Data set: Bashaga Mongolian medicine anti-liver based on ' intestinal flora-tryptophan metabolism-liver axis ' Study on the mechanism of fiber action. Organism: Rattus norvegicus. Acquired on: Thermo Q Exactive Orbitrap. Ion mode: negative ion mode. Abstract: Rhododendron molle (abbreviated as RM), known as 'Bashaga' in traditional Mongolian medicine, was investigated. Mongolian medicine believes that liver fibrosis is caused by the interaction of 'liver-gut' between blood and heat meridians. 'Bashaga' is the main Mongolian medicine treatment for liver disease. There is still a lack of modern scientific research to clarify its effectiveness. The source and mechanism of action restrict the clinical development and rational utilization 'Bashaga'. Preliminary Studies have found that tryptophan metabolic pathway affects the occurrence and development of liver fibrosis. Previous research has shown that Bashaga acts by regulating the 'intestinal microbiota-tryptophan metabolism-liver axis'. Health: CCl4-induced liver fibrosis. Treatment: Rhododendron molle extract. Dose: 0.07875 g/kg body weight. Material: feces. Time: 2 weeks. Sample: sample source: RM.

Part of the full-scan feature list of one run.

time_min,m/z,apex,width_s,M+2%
9.27,580.3333,2.7e5,11,-
9.27,652.4360,2.0e5,13,-
9.27,533.3847,1.8e5,69,-
9.27,565.2868,1.6e5,9,-
9.27,443.3005,1.2e5,9,-
9.27,365.1997,1.1e5,17,-
9.27,515.1761,8.7e4,15,-
9.27,561.4152,8.5e4,19,-
9.27,416.1630,7.7e4,17,-
9.27,519.2783,4.6e4,15,-
9.27,508.3180,4.3e4,19,-
9.31,653.4434,5.1e5,6,-
9.31,354.1880,4.9e5,15,-
9.31,434.1525,3.8e5,11,-
9.31,467.1724,3.8e5,9,-
9.31,621.5069,3.5e5,9,-
9.31,383.2202,3.3e5,9,-
9.31,701.4502,3.2e5,6,-
9.31,150.8884,2.7e5,30,-
9.31,455.3164,2.7e5,9,-
9.31,464.0937,2.4e5,9,-
9.31,467.1563,2.4e5,11,-
9.31,118.9256,2.4e5,69,-
9.31,335.2359,2.2e5,15,-
9.31,443.3165,1.8e5,9,-
9.31,689.4933,1.7e5,6,-
9.31,389.1548,1.5e5,9,-
9.31,553.3153,1.5e5,11,-
9.31,444.1807,1.5e5,21,-
9.31,436.1496,1.4e5,6,-
9.31,529.3205,1.4e5,21,-
9.31,503.2221,1.3e5,6,-
9.31,458.2954,1.1e5,11,-
9.31,442.1657,1.1e5,11,-
9.31,216.0126,9.8e4,19,-
9.31,428.2838,9.4e4,9,-
9.31,500.1111,9.3e4,9,-
9.31,380.1867,9.0e4,9,-
9.31,451.2076,8.9e4,17,-
9.31,428.1176,8.7e4,11,-
9.31,562.4204,8.6e4,9,-
9.31,682.4409,8.5e4,6,-
9.31,493.2628,8.3e4,15,-
9.31,457.1427,4.6e4,17,-
9.31,391.1538,4.0e4,17,-
9.34,451.3276,4.9e5,9,-
9.34,428.1866,2.6e5,13,-
9.34,433.2957,2.5e5,11,-
9.34,507.3688,2.3e5,52,-
9.34,461.3637,1.8e5,11,-
9.34,539.3355,1.4e5,13,-
9.34,745.4351,1.4e5,9,-
9.34,535.4002,1.3e5,34,-
9.34,403.1795,1.1e5,19,-
9.34,481.1698,9.4e4,13,-
9.34,535.1586,8.0e4,19,-
9.34,482.1674,6.8e4,15,-
9.34,425.2052,5.9e4,9,-
9.34,190.0138,4.6e4,24,-
9.34,145.9300,4.3e4,52,-
9.38,404.2889,2.6e5,13,-
9.38,447.3116,1.9e5,9,-
9.38,527.3030,1.4e5,58,-
9.38,503.2098,1.3e5,6,-
9.38,535.3095,1.2e5,13,-
9.38,469.3088,9.4e4,11,-
9.38,152.8855,7.3e4,34,-
9.38,360.2545,4.4e4,13,-
9.38,639.4819,4.1e4,26,-
9.38,529.3516,4.1e4,21,-
9.38,351.1848,3.9e4,11,-
9.41,568.2171,4.4e5,9,53
9.41,543.2782,4.3e5,9,-
9.41,336.2544,3.5e5,6,-
9.41,604.1943,3.3e5,9,91
9.41,667.4207,3.0e5,6,-
9.41,113.9249,2.8e5,39,-
9.41,454.2808,1.4e5,6,-
9.41,171.9460,1.2e5,88,-
9.41,394.8903,7.1e4,21,-
9.41,477.2664,6.9e4,6,-
9.41,598.2970,6.9e4,9,-
9.41,326.9030,6.9e4,21,-
9.41,148.9177,6.7e4,64,-
9.41,148.9690,5.5e4,11,-
9.41,698.4751,5.0e4,26,-
9.41,371.2258,4.8e4,11,-
9.41,218.8760,4.2e4,26,-
9.41,321.0435,3.4e4,9,-
9.41,328.0518,3.3e4,17,-
9.45,405.3010,3.6e5,6,-
9.45,413.2674,3.5e5,9,-
9.45,583.4577,3.3e5,9,-
9.45,459.2729,2.9e5,9,-
9.45,482.1462,2.4e5,9,-
9.45,409.2959,1.9e5,13,-
9.45,445.1739,1.5e5,6,-
9.45,463.2158,1.4e5,9,-
9.45,425.3386,1.4e5,13,-
9.45,399.2667,1.2e5,9,-
9.45,298.2468,1.0e5,11,-
9.45,541.3160,8.4e4,11,-
9.45,761.5211,7.0e4,69,-
9.45,534.3878,5.1e4,62,-
9.45,115.9151,4.8e4,21,-
9.45,325.1111,3.3e4,11,-
9.45,121.9428,3.1e4,41,-
9.49,389.2697,4.5e5,11,-
9.49,431.3164,2.7e5,11,-
9.49,312.2544,2.6e5,11,-
9.49,345.2441,7.5e4,13,-
9.49,415.3178,7.4e4,11,-
9.49,194.9235,5.8e4,15,-
9.49,374.1318,5.2e4,11,-
9.49,326.1875,5.0e4,67,-
9.49,270.7786,3.1e4,19,-
9.49,776.5129,2.9e4,21,-
9.49,822.4967,2.9e4,28,-
9.52,521.3327,5.1e5,11,-
9.52,257.2120,4.9e5,9,-
9.52,473.3270,2.5e5,11,-
9.52,536.3375,1.6e5,9,-
9.52,647.3620,1.4e5,17,-
9.52,447.3480,1.4e5,9,-
9.52,342.1137,1.3e5,9,-
9.52,293.2485,1.3e5,13,-
9.52,501.3200,1.3e5,17,-
9.52,469.2569,1.2e5,26,-
9.52,519.3471,9.3e4,6,-
9.52,499.3092,7.8e4,26,-
9.52,435.3378,4.7e4,11,-
9.52,627.4820,4.1e4,13,-
9.52,478.3618,3.7e4,11,-
9.52,411.8807,3.3e4,19,-
9.52,226.8297,2.9e4,32,-
9.56,506.3245,2.8e5,9,-
9.56,401.2697,1.4e5,11,-
9.56,591.3185,8.3e4,9,-
9.56,485.3271,7.0e4,9,-
9.56,525.2889,4.5e4,21,-
9.56,119.9063,3.8e4,19,-
9.56,162.9128,3.7e4,24,-
9.56,255.8220,3.5e4,8,-
9.56,235.9258,3.5e4,77,-
9.56,215.0012,3.0e4,47,-
9.59,517.3604,3.3e5,8,-
9.59,473.3633,2.4e5,26,-
9.59,444.3113,2.0e5,8,-
9.59,457.3322,1.3e5,8,-
9.59,500.3707,1.2e5,11,-
9.59,490.3419,9.4e4,8,-
9.59,258.9158,5.2e4,41,-
9.63,482.1460,3.7e5,9,-
9.63,636.3490,3.6e5,11,-
9.63,443.1737,3.3e5,9,-
9.63,445.1737,3.1e5,9,-
9.63,325.2747,3.1e5,15,-
9.63,558.3333,2.4e5,11,29
9.63,460.0818,2.2e5,9,-
9.63,458.0850,2.0e5,9,-
9.63,508.3409,2.0e5,11,-
9.63,395.1740,1.8e5,9,-
9.63,537.3204,1.8e5,9,-
9.63,569.2574,1.5e5,6,-
9.63,413.1636,1.4e5,9,-
9.63,447.1690,1.4e5,9,-
9.63,442.1657,1.2e5,9,-
9.63,484.1768,8.9e4,9,-
9.63,594.3775,8.4e4,11,-
9.63,704.3361,7.5e4,13,-
9.63,557.3147,6.6e4,15,-
9.63,395.1533,6.3e4,6,-
9.63,513.1611,6.1e4,6,-
9.63,471.3105,5.5e4,11,-
9.66,585.3518,4.8e5,11,-
9.66,640.2918,3.5e5,11,-
9.66,668.2864,1.8e5,11,-
9.66,513.3196,1.8e5,11,-
9.66,496.3277,1.0e5,7,-
9.66,586.5050,1.0e5,28,-
9.66,511.3425,1.0e5,9,-
9.66,437.3267,1.0e5,11,-
9.66,459.4251,9.4e4,17,-
9.66,651.3728,8.4e4,11,-
9.66,653.3388,8.3e4,13,-
9.66,603.4949,6.7e4,26,-
9.66,425.2701,6.4e4,7,-
9.66,446.2943,6.2e4,11,-
9.66,635.4527,5.7e4,21,-
9.66,512.3700,4.5e4,7,-
9.70,536.3371,3.8e5,9,-
9.70,467.3141,2.4e5,9,-
9.70,350.1253,2.4e5,19,-
9.70,321.2434,2.4e5,11,-
9.70,313.1113,2.0e5,17,-
9.70,388.3065,1.5e5,9,-
9.70,473.3421,1.3e5,13,-
9.70,419.3164,1.1e5,6,-
9.70,509.3178,9.7e4,11,-
9.70,469.3109,9.3e4,9,-
